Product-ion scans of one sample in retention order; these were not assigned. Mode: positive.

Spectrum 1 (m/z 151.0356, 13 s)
Large (above 50% of base peak): 86.992, 105.003. Medium (15-50%): 96.989, 100.024, 118.034, 123.014, 128.019, 146.031. Small (below 15%): 68.982, 82.015, 87.993, 88.991, 106.004, 107.001, 110.009, 124.015, 125.013, 125.993.

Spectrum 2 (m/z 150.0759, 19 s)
Large (above 50% of base peak): 84.045, 110.035, 135.031. Medium (15-50%): 61.012, 150.078. Small (below 15%): 69.032, 80.024, 85.046, 93.009, 96.043, 97.052, 102.056, 107.035, 109.050, 128.044, 133.034, 134.047, 136.034.

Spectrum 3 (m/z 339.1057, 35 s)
Large (above 50% of base peak): 180.063, 339.108. Small (below 15%): 120.081, 137.059, 149.025, 181.069, 182.070, 183.029, 237.031.

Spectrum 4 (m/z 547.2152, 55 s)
Large (above 50% of base peak): 188.071. Medium (15-50%): 189.074, 205.098. Small (below 15%): 146.061, 206.100.

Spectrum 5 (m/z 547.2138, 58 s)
Large (above 50% of base peak): 188.071. Medium (15-50%): 189.075, 205.098. Small (below 15%): 144.082, 146.060, 159.089, 206.101, 337.102, 345.134.

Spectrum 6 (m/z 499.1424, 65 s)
Large (above 50% of base peak): 499.142. Medium (15-50%): 136.062, 331.102. Small (below 15%): 203.055, 298.100, 320.086, 337.099.

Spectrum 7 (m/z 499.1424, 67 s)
Large (above 50% of base peak): 499.142. Medium (15-50%): 136.062, 331.101. Small (below 15%): 137.066, 203.056, 298.101, 332.102, 353.079.

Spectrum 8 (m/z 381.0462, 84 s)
Large (above 50% of base peak): 207.030. Medium (15-50%): 203.053. Small (below 15%): 123.045, 151.042, 157.015, 179.024, 208.033, 233.048.

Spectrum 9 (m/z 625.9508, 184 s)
Large (above 50% of base peak): 623.033. Medium (15-50%): 622.030, 624.034. Small (below 15%): 129.104, 187.107, 478.989, 540.008, 541.011, 559.019.

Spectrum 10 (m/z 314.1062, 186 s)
Large (above 50% of base peak): 161.059. Medium (15-50%): 105.069, 133.066, 149.059, 193.088. Small (below 15%): 105.033, 115.055, 134.053, 143.062, 150.058, 162.064, 163.067.

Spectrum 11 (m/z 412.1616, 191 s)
Large (above 50% of base peak): 121.028. Medium (15-50%): 130.086, 409.184, 410.186. Small (below 15%): 122.032.

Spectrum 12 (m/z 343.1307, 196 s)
Large (above 50% of base peak): 343.130. Small (below 15%): 84.082, 105.034, 137.058, 189.012, 213.068, 269.060, 325.125.

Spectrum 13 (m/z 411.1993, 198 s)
Large (above 50% of base peak): 411.201. Medium (15-50%): 137.060. Small (below 15%): 121.028, 147.045, 325.123.

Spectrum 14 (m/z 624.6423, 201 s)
Large (above 50% of base peak): 622.029. Medium (15-50%): 623.032. Small (below 15%): 477.989, 540.007, 558.016.

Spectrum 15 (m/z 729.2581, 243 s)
Large (above 50% of base peak): 537.105. Medium (15-50%): 175.149, 449.127, 493.117, 538.111, 729.258. Small (below 15%): 133.101, 258.146, 371.229, 407.117, 431.118, 450.128, 451.102, 475.108, 484.309, 494.120, 539.108, 685.262.

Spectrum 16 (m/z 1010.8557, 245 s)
Large (above 50% of base peak): 169.098, 240.136, 1010.856. Medium (15-50%): 141.101, 422.275, 450.276, 643.333. Small (below 15%): 183.150, 197.130, 211.146, 241.138, 243.136, 337.188, 439.256, 447.210, 861.780, 862.126, 942.833.

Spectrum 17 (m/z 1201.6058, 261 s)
Large (above 50% of base peak): 344.146, 443.214, 572.257. Medium (15-50%): 215.102, 326.135, 444.218. Small (below 15%): 197.093, 229.118, 231.098, 240.135, 327.140, 345.149, 415.219, 459.209, 573.258, 643.331, 811.381, 1010.860.

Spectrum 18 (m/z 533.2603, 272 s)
Large (above 50% of base peak): 191.142. Medium (15-50%): 127.038, 135.080, 145.049, 165.126, 192.147, 533.261. Small (below 15%): 85.026, 86.095, 97.028, 123.079, 133.103, 159.090, 163.060, 175.151, 193.159, 209.155, 287.137.

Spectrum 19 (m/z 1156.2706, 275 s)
Large (above 50% of base peak): 457.231, 556.296. Medium (15-50%): 197.129, 286.175, 296.197, 310.178, 328.187, 458.242, 685.342, 754.368, 825.400, 826.402. Small (below 15%): 369.175, 409.277, 443.211, 557.305, 686.339, 772.380.

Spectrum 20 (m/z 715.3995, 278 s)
Large (above 50% of base peak): 715.398. Medium (15-50%): 227.142, 706.880. Small (below 15%): 70.067, 86.096, 185.093, 340.232, 489.266, 537.278, 538.275, 545.788, 546.292, 546.796, 658.380, 658.874, 707.387, 707.890, 708.389.

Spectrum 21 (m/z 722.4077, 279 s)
Large (above 50% of base peak): 722.406. Medium (15-50%): 86.096, 227.138, 713.895. Small (below 15%): 171.113, 199.112, 228.140, 340.223, 376.197, 495.777, 544.287, 544.792, 552.801, 553.301, 665.388, 665.885, 714.397, 714.898.

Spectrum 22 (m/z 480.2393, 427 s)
Large (above 50% of base peak): 335.259. Medium (15-50%): 98.985, 127.015, 148.998, 155.012, 183.042, 336.263, 339.289. Small (below 15%): 95.087, 107.085, 121.102, 135.117, 201.052, 218.995, 261.224, 313.275, 340.294, 375.251.

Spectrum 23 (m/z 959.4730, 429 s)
Large (above 50% of base peak): 499.215, 959.472. Medium (15-50%): 471.184, 500.219, 505.232. Small (below 15%): 275.019, 317.177, 335.197, 335.261, 425.180, 439.194, 472.197, 481.199, 501.221, 681.246, 699.257, 913.430, 941.439.

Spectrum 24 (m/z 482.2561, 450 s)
Large (above 50% of base peak): 337.275. Medium (15-50%): 148.997, 183.042, 338.280. Small (below 15%): 81.069, 95.087, 98.984, 109.102, 119.085, 127.015, 135.118, 137.130, 155.010, 201.055, 263.237, 337.215, 439.221, 467.251.

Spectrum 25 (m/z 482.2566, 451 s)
Large (above 50% of base peak): 337.274. Medium (15-50%): 127.016, 148.997, 155.010, 183.043, 338.279. Small (below 15%): 95.086, 98.985, 123.119, 176.991, 201.052, 218.995, 223.035, 337.209, 377.270, 439.228, 467.250.

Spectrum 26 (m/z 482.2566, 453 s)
Large (above 50% of base peak): 337.275. Medium (15-50%): 127.015, 148.997, 155.011, 183.042, 338.278. Small (below 15%): 81.070, 95.086, 98.984, 109.099, 167.009, 200.985, 201.054, 223.037, 263.236, 377.267, 439.219, 467.254.

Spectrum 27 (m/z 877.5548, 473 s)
Large (above 50% of base peak): 183.042, 313.274. Medium (15-50%): 201.053, 314.277, 421.272. Small (below 15%): 127.018, 155.009, 184.047, 315.281, 422.277.

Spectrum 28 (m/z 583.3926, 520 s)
Large (above 50% of base peak): 583.393. Small (below 15%): 157.106, 313.200, 313.278, 389.257, 467.370, 468.373, 489.356, 505.338.

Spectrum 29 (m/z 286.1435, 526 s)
Large (above 50% of base peak): 201.056. Medium (15-50%): 135.045, 284.296. Small (below 15%): 115.053, 143.048, 159.044, 171.044, 202.060, 258.151, 286.140.

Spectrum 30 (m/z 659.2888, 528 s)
Large (above 50% of base peak): 659.287. Small (below 15%): 365.108, 639.313.

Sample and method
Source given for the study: food metagenome
Acquired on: maXis
Run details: material: Cantelope; method: dilution 1x
Study: GFOP - subsets - Qemistree
